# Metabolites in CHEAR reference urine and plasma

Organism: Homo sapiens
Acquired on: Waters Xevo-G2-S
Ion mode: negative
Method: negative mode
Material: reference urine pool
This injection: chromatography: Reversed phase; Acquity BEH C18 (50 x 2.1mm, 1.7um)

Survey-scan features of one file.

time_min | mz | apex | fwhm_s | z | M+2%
0.31 | 371.003 | 1.0e4 | 5 | - | -
0.31 | 545.016 | 1.0e4 | 11 | - | -
0.31 | 250.998 | 9.1e3 | 16 | - | -
0.31 | 274.995 | 9.0e3 | 17 | - | -
0.31 | 256.990 | 8.9e3 | 6 | - | -
0.31 | 435.024 | 6.5e3 | 5 | - | -
0.31 | 717.032 | 6.2e3 | 13 | - | -
0.31 | 809.051 | 6.1e3 | 8 | - | -
0.31 | 421.024 | 5.9e3 | 14 | - | -
0.31 | 295.008 | 5.5e3 | 17 | - | -
0.31 | 519.035 | 5.5e3 | 9 | - | -
0.31 | 411.019 | 5.3e3 | 13 | - | -
0.31 | 427.016 | 5.2e3 | 11 | - | -
0.31 | 449.018 | 5.2e3 | 11 | - | -
0.31 | 553.021 | 5.2e3 | 6 | - | -
0.31 | 867.061 | 4.9e3 | 8 | - | -
0.31 | 361.020 | 4.6e3 | 9 | - | -
0.31 | 541.036 | 4.4e3 | 11 | - | -
0.33 | 401.008 | 1.0e4 | 10 | - | -
0.33 | 413.005 | 9.6e3 | 8 | - | -
0.33 | 395.008 | 9.5e3 | 6 | - | -
0.33 | 439.014 | 8.6e3 | 9 | - | -
0.33 | 340.993 | 8.0e3 | 7 | - | -
0.33 | 515.023 | 6.0e3 | 8 | - | -
0.33 | 482.999 | 5.8e3 | 16 | - | -
0.33 | 368.985 | 5.6e3 | 6 | - | -
0.33 | 391.017 | 5.2e3 | 9 | - | -
0.33 | 795.055 | 4.8e3 | 12 | - | -
0.33 | 751.043 | 4.6e3 | 11 | - | -
0.33 | 703.052 | 4.4e3 | 11 | - | -
0.33 | 707.014 | 4.0e3 | 6 | - | -
0.33 | 823.063 | 3.5e3 | 13 | - | -
0.35 | 297.000 | 1.2e4 | 18 | - | -
0.35 | 453.003 | 1.0e4 | 19 | - | -
0.35 | 307.006 | 9.3e3 | 9 | - | -
0.35 | 445.002 | 8.9e3 | 13 | - | -
0.35 | 386.996 | 8.5e3 | 6 | - | -
0.35 | 392.997 | 8.1e3 | 8 | - | -
0.35 | 352.987 | 7.2e3 | 20 | - | -
0.35 | 497.024 | 6.8e3 | 12 | - | -
0.35 | 539.011 | 6.7e3 | 18 | - | -
0.35 | 683.027 | 6.0e3 | 7 | - | -
0.35 | 727.024 | 5.6e3 | 11 | - | -
0.35 | 235.004 | 5.5e3 | 14 | - | -
0.35 | 364.988 | 5.4e3 | 12 | - | -
0.35 | 905.053 | 5.4e3 | 6 | - | -
0.35 | 258.981 | 4.1e3 | 9 | - | -
0.35 | 349.015 | 3.7e3 | 8 | - | -
0.35 | 1093.077 | 3.4e3 | 9 | - | -
0.36 | 437.020 | 9.1e3 | 17 | - | -
0.36 | 499.018 | 9.1e3 | 9 | - | -
0.36 | 500.997 | 7.5e3 | 7 | - | -
0.36 | 663.039 | 5.7e3 | 10 | - | -
0.36 | 761.027 | 5.3e3 | 12 | - | -
0.36 | 845.033 | 4.9e3 | 18 | - | -
0.36 | 504.989 | 3.4e3 | 8 | - | -
0.38 | 335.002 | 9.2e3 | 17 | - | -
0.38 | 256.987 | 8.2e3 | 6 | - | -
0.38 | 631.016 | 7.5e3 | 5 | - | -
0.38 | 577.017 | 7.4e3 | 10 | - | -
0.38 | 515.002 | 7.0e3 | 8 | - | -
0.38 | 511.006 | 6.8e3 | 6 | - | -
0.38 | 414.990 | 6.2e3 | 13 | - | -
0.38 | 697.049 | 5.6e3 | 9 | - | -
0.38 | 317.010 | 5.5e3 | 22 | - | -
0.38 | 663.004 | 5.2e3 | 7 | - | -
0.38 | 501.036 | 5.1e3 | 14 | - | -
0.38 | 466.991 | 4.9e3 | 17 | - | -
0.38 | 757.013 | 4.6e3 | 6 | - | -
0.38 | 785.033 | 4.5e3 | 7 | - | -
0.38 | 625.010 | 4.2e3 | 14 | - | -
0.38 | 273.019 | 3.9e3 | 11 | - | -
0.38 | 289.017 | 3.6e3 | 8 | - | -
0.40 | 549.016 | 7.1e3 | 8 | - | -
0.40 | 539.024 | 6.9e3 | 7 | - | -
0.40 | 228.978 | 6.8e3 | 8 | - | -
0.40 | 719.029 | 6.7e3 | 21 | - | -
0.40 | 613.008 | 5.4e3 | 18 | - | -
0.40 | 647.012 | 4.9e3 | 7 | - | -
0.40 | 607.036 | 4.6e3 | 13 | - | -
0.42 | 421.014 | 8.1e3 | 9 | - | -
0.42 | 305.010 | 6.5e3 | 10 | - | -
0.42 | 497.005 | 6.3e3 | 19 | - | -
0.42 | 701.035 | 5.9e3 | 7 | - | -
0.42 | 589.004 | 5.6e3 | 5 | - | -
0.42 | 1003.067 | 4.4e3 | 7 | - | -
0.43 | 306.984 | 6.7e3 | 11 | - | -
0.45 | 587.004 | 6.0e3 | 7 | - | -
0.45 | 765.048 | 5.4e3 | 14 | - | -
0.45 | 739.038 | 5.3e3 | 11 | - | -
0.45 | 465.025 | 4.6e3 | 14 | - | -
0.47 | 487.012 | 1.1e4 | 14 | - | -
0.47 | 779.040 | 8.7e3 | 4 | - | -
0.47 | 705.029 | 7.1e3 | 10 | - | -
0.47 | 645.003 | 7.0e3 | 5 | - | -
0.47 | 843.054 | 6.4e3 | 17 | - | -
0.47 | 819.031 | 6.2e3 | 8 | - | -
0.47 | 641.043 | 5.9e3 | 13 | - | -
0.47 | 352.981 | 4.5e3 | 8 | - | -
0.47 | 795.017 | 4.3e3 | 12 | - | -
